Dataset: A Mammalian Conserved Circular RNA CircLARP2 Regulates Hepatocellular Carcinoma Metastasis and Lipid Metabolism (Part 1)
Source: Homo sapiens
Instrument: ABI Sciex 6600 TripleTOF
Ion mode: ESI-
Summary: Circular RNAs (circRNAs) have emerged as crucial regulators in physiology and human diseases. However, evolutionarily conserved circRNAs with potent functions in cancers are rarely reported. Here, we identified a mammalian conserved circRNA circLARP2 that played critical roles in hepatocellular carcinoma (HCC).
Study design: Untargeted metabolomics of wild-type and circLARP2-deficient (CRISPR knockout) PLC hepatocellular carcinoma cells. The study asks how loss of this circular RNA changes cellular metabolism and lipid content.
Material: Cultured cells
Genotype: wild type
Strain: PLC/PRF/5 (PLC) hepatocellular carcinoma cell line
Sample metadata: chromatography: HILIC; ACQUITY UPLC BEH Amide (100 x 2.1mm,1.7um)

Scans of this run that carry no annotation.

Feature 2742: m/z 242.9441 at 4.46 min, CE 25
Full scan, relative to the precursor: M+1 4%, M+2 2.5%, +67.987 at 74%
174.956 100
146.961 26

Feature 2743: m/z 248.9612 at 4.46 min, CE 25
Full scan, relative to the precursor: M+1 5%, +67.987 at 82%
112.985 100
180.912 12
180.923 9
180.973 3

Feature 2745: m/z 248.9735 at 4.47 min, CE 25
112.985 100
248.974 89
180.923 10
180.912 10
180.972 3

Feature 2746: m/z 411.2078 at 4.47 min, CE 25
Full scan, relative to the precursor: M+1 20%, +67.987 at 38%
411.208 100
383.212 6
381.198 6
274.904 3
206.972 3
213.763 2
206.916 2
281.249 2
301.845 1
369.000 1
343.012 1
138.927 1
127.085 1

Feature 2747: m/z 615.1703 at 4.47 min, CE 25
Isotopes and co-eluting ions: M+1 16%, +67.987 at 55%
411.208 100
174.956 68
410.883 14
215.992 10
274.904 9
242.943 8
342.890 7
520.850 6
469.551 6

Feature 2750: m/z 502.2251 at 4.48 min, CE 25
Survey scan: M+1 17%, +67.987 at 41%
190.965 100
385.205 41
429.196 37
174.956 33
304.916 33
341.217 30
146.975 20
502.228 15
103.920 13
301.946 11
132.850 8
203.846 8

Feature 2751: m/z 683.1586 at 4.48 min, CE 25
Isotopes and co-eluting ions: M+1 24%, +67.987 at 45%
411.208 100
174.956 69
242.945 24
479.194 16
638.924 13
494.737 13
389.175 12
451.407 11

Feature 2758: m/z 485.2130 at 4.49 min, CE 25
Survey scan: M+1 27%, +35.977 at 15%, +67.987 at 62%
112.985 100
349.240 100
281.250 63
280.921 47
348.907 15

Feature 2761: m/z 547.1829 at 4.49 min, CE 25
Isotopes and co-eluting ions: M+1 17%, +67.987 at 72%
411.208 100
174.956 59
274.904 12
342.892 8
242.943 8
214.043 7
411.268 7
146.961 4
185.115 3

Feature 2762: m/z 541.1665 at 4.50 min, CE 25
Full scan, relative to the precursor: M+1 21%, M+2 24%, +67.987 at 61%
174.956 100
411.208 82
541.167 69
473.275 13
146.961 11
268.886 7
268.958 5

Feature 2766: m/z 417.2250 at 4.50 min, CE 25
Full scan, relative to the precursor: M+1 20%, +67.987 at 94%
349.237 100
112.985 71
281.250 58
417.225 53
373.161 50
280.920 47
212.933 28
301.950 21
174.956 14
302.935 11
141.862 10
140.118 10

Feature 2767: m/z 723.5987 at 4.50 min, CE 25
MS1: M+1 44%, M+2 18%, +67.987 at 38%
283.265 100
723.603 18
214.820 8
284.269 4
310.130 3
217.242 3

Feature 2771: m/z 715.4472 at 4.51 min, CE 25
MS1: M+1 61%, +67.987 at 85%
647.461 100
411.209 71
301.908 21
425.266 13
357.276 11
343.375 10

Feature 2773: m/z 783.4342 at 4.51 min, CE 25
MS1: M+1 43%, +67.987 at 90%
411.207 100
647.453 88
461.804 18
239.155 18
217.956 16
125.165 15
129.974 14

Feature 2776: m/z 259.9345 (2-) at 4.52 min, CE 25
191.947 100
215.339 19
515.492 9
158.633 8
419.400 8
97.409 7

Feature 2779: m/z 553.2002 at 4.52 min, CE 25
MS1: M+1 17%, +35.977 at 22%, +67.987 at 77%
349.238 100
112.985 91
213.765 32
485.161 26
280.921 19
348.911 15
400.249 10
275.088 9
144.836 9

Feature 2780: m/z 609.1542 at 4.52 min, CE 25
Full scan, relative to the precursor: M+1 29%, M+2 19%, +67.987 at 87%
541.167 100
174.956 80
304.913 38
411.209 32
214.161 30
473.273 16
336.873 16
404.863 15
214.142 14
301.949 14
546.867 14
304.829 13
217.199 13

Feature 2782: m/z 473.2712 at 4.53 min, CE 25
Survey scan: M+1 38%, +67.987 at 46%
473.272 100
188.998 37
145.009 9
216.140 8
200.965 7
344.021 6
435.764 6
443.255 6

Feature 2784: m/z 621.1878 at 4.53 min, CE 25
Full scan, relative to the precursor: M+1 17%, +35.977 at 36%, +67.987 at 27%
112.985 100
349.237 69
248.904 32
348.907 27
485.161 26

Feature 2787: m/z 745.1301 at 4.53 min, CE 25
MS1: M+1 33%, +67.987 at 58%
541.164 100
213.890 52
304.916 47
174.956 38
411.203 19
169.840 13
277.807 12

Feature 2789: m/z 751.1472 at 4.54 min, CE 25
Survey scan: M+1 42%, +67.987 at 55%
411.211 100
174.956 85
242.943 34
479.198 30
383.012 26
583.510 24
205.849 24
350.865 24

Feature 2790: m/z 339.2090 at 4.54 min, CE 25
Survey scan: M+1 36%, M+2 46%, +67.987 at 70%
281.250 100
202.964 61
186.928 55
203.937 51
112.985 50
164.959 43
134.976 40
233.185 39
170.104 38

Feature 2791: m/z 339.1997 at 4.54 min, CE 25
339.203 100
281.250 17
215.082 7
158.929 5
134.976 5
112.986 5
203.936 5
288.904 5
310.865 4
143.124 4

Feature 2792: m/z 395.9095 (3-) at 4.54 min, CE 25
191.946 100
174.955 19
1101.233 16
800.977 15
217.587 15
616.856 14
202.385 14
870.787 14
81.110 13

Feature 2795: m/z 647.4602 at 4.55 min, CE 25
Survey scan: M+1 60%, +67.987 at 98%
647.460 100
238.628 6
101.020 6
236.305 6
91.263 5

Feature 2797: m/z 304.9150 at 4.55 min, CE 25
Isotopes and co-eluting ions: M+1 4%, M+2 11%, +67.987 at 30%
174.956 100
146.961 17
304.915 3

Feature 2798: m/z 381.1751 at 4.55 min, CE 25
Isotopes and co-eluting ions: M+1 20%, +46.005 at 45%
381.175 100
116.928 30
174.956 18
99.925 16
215.198 13
215.218 8
168.138 8
222.091 7
176.960 7
344.381 7
156.066 7
102.987 6
77.064 6

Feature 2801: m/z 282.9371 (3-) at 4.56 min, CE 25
146.961 100
214.949 27
152.978 19
98.271 12
257.522 11
353.126 11
89.385 10

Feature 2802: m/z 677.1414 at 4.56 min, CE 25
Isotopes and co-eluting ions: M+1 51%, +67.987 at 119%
541.166 100
174.955 50
411.207 23
304.914 20
75.952 10
102.885 9

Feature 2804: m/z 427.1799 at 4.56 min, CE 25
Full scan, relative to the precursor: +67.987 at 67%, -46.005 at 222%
383.192 100
216.050 36
174.956 33
137.930 27
397.956 26
112.985 24

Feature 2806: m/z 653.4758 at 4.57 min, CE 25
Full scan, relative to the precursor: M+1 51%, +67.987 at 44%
349.237 100
281.250 83
544.813 36
321.090 35

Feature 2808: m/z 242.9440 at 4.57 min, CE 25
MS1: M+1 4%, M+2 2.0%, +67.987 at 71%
174.956 100
146.961 28

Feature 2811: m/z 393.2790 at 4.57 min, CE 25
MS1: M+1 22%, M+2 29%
189.009 100
262.939 85
89.023 84
188.933 78
95.894 56
78.934 50

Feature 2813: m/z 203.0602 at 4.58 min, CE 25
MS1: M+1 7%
161.013 100
203.060 22
118.966 10
114.938 9
156.999 8
158.997 5
201.044 3
115.920 3
175.066 3

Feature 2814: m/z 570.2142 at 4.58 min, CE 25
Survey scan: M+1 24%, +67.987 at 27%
304.916 100
174.956 58
502.229 42
190.965 41
434.876 26
429.195 18
501.450 17
441.069 17
237.812 15
145.158 14

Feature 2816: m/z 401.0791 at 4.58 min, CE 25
112.985 100
331.109 58
357.089 39
248.903 24
313.099 20
264.937 17
333.004 15
147.042 15
174.955 15
264.879 14
170.122 13
286.959 13
111.952 13
75.929 11

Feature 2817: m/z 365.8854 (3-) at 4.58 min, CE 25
174.955 100
235.926 45
687.831 22
433.062 21
217.975 21
911.168 19
270.864 19
210.149 19
114.576 17
168.301 17
212.712 17
82.199 15

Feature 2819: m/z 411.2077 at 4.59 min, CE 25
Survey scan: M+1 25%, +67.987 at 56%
411.208 100
381.199 9
383.213 6
274.904 5
206.916 5
363.189 3
206.973 3
281.249 2
174.957 2
160.977 2
129.942 2

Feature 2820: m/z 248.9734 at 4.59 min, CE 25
112.985 100
248.974 77
180.912 12
180.923 9
180.972 4

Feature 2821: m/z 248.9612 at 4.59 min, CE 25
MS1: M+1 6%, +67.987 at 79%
112.985 100
180.912 12
180.923 8
180.973 3

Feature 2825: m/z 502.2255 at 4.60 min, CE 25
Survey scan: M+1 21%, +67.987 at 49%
190.965 100
385.206 51
304.916 40
174.956 40
429.194 36
502.227 31
341.217 26
146.974 19
103.919 10
105.881 9

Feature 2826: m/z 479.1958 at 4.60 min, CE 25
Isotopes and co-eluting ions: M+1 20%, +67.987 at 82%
411.208 100
174.956 41
274.905 34
213.864 18
342.894 10
422.339 7
206.916 6
193.775 6
333.879 5
102.977 5

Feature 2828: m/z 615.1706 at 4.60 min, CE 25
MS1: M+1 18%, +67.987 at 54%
411.208 100
174.956 54
342.893 31
274.905 23
242.944 18
410.880 17
217.980 12
411.403 11
322.247 10

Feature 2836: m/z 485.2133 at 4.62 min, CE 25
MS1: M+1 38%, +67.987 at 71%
280.920 100
112.985 81
349.235 72
214.940 43
214.960 41
174.955 34
320.945 33
212.933 31
281.249 29
348.910 29
258.203 27
385.730 23

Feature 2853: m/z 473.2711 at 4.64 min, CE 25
473.265 100
268.889 52
174.956 39
188.999 39
268.959 30
115.903 24
200.967 21

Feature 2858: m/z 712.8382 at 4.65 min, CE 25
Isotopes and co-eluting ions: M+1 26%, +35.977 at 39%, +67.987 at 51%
304.915 100
112.985 22
174.956 18
440.896 15
372.907 13
499.405 13
288.938 10
416.286 9
108.924 7

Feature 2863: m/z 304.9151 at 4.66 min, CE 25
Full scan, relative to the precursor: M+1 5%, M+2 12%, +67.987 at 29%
174.956 100
146.961 17
304.915 4

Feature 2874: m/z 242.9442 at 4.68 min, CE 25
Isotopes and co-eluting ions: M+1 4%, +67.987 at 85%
174.956 100
146.961 26

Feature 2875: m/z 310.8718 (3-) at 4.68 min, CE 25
174.956 100
242.944 10
146.961 5
282.881 2
310.875 2

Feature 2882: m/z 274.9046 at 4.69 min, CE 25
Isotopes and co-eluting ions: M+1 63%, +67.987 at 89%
138.928 100
214.246 49
214.224 42
206.898 40
206.971 24
83.955 21
153.013 19

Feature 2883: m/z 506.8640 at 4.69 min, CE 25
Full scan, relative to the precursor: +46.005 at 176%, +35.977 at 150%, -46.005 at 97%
174.956 100
222.141 55
166.924 53
175.115 43
121.917 43
246.999 41

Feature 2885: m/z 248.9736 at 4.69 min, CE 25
112.985 100
248.974 87
180.912 15
180.923 8
180.972 3

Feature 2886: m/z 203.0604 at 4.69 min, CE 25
161.013 100
203.060 25
118.966 10
114.938 8
157.000 7
158.997 4
115.920 3
156.955 3
184.950 3
201.045 2
175.065 2
99.925 2

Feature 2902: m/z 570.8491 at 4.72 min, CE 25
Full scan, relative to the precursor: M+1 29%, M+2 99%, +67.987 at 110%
304.915 100
174.957 34
434.874 31
502.757 7
548.618 6
108.905 6

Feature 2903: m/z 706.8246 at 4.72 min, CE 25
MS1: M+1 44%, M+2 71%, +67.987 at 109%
434.874 100
304.916 92
112.985 41
345.079 20
174.957 19

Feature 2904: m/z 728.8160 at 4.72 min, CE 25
304.915 100
112.985 77
174.955 59
214.808 58
445.999 40
693.655 34
279.867 34

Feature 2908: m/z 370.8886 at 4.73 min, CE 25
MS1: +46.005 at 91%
166.924 100
174.956 53
234.912 38
214.687 29
147.675 13

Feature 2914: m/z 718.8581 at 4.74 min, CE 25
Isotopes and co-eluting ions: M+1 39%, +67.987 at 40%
242.944 100
174.957 59
112.985 49
310.933 38
378.919 36
378.861 29
304.914 23
198.014 20
598.075 19

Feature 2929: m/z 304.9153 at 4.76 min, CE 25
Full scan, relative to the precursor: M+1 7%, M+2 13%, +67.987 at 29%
174.956 100
146.961 19
304.915 4

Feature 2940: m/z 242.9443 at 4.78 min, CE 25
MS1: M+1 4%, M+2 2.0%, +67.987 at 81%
174.956 100
146.961 28
148.956 2

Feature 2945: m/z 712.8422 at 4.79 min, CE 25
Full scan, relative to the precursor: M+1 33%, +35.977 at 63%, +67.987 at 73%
304.915 100
372.904 31
112.985 25
215.766 21
174.956 18
506.800 12
92.075 10
96.911 10
157.866 9
205.996 9

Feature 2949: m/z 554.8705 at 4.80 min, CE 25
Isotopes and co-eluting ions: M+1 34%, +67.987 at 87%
304.916 100
174.956 59
288.938 51
356.310 36
266.728 34
516.244 32
103.070 30
212.124 29

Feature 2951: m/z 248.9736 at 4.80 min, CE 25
112.985 100
248.974 91
180.912 14
180.923 9
180.973 3
